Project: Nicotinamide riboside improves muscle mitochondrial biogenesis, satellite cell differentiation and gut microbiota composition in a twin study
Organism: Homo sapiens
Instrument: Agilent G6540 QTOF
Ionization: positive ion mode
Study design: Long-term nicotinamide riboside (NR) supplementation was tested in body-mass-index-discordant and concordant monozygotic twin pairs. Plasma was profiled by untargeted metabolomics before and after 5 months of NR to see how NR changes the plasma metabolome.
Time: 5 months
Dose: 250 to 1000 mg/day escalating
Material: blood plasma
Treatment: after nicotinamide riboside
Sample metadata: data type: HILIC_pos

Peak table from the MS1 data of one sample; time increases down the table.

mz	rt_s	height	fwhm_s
538.981	302	7.6e2	3
227.170	302	6.8e2	4
223.153	302	5.6e2	24
336.315	302	4.7e2	4
280.987	303	2.0e3	5
241.155	303	1.5e3	18
326.992	303	7.2e2	4
615.487	303	3.9e2	48
270.959	304	8.9e2	5
132.102	304	1.4e3	18
199.130	304	3.8e2	7
234.221	304	3.8e2	9
382.379	305	1.1e3	12
158.068	305	9.0e2	5
422.347	305	4.4e2	4
180.049	306	1.9e3	4
413.267	306	1.1e3	4
226.159	306	8.9e2	20
339.344	306	8.6e2	3
483.406	306	7.8e2	16
217.106	306	6.0e2	6
452.394	306	1.7e3	35
216.923	306	1.2e3	4
227.176	306	7.6e2	18
284.910	306	6.5e2	9
362.926	306	5.3e2	5
156.112	306	5.1e2	25
140.069	307	1.1e3	6
600.467	307	8.4e2	18
392.288	307	6.2e2	6
208.136	307	5.2e2	5
384.348	307	4.5e2	16
157.171	307	4.1e2	4
565.566	307	4.0e2	12
158.965	307	1.8e3	6
55.054	307	1.2e3	3
537.536	307	5.8e2	31
196.126	307	4.1e2	14
60.081	308	1.1e3	4
251.184	308	7.9e2	36
217.994	308	7.9e2	3
386.124	308	6.7e2	6
256.174	308	6.0e2	9
408.176	308	5.0e2	7
82.945	308	4.2e2	5
359.125	309	1.4e3	4
296.009	309	1.1e3	3
160.109	309	9.8e2	4
103.040	309	8.7e2	4
208.133	309	7.7e2	9
778.516	309	5.2e2	2
599.236	309	5.1e2	2
334.139	309	4.9e2	5
409.370	309	4.4e2	9
154.027	309	1.3e3	3
266.174	309	6.5e2	6
158.092	309	4.4e2	13
453.397	310	7.8e2	9
416.148	310	4.4e2	4
209.139	310	4.1e2	4
679.514	310	4.0e2	15
408.368	310	1.5e3	40
391.284	310	1.2e3	7
174.123	310	7.5e2	16
136.043	311	6.2e2	4
428.384	311	5.2e2	8
158.153	311	4.2e2	6
266.224	311	3.9e2	16
173.080	312	1.1e3	9
141.067	312	5.4e2	4
195.185	312	4.5e2	15
428.335	312	4.5e2	4
527.434	312	8.2e2	7
227.158	312	5.6e2	8
382.380	313	1.1e3	12
377.326	313	8.8e2	14
309.224	313	5.2e2	5
708.491	313	4.2e2	7
276.196	313	4.1e2	10
281.195	313	4.6e2	14
395.355	314	9.7e2	12
210.162	314	4.7e2	9
205.068	315	1.5e3	3
109.076	315	6.8e2	4
272.232	315	5.5e2	12
231.081	315	4.5e2	4
212.146	315	9.8e2	19
145.098	315	4.7e2	11
333.298	315	4.6e2	8
82.945	317	7.7e2	5
322.285	317	5.6e2	13
686.438	317	4.2e2	9
266.173	317	1.0e3	20
244.191	317	6.4e2	5
469.394	317	5.4e2	6
90.935	317	3.8e2	10
348.102	318	5.4e2	4
170.128	318	5.1e2	12
702.536	318	4.5e2	26
316.321	318	4.5e2	12
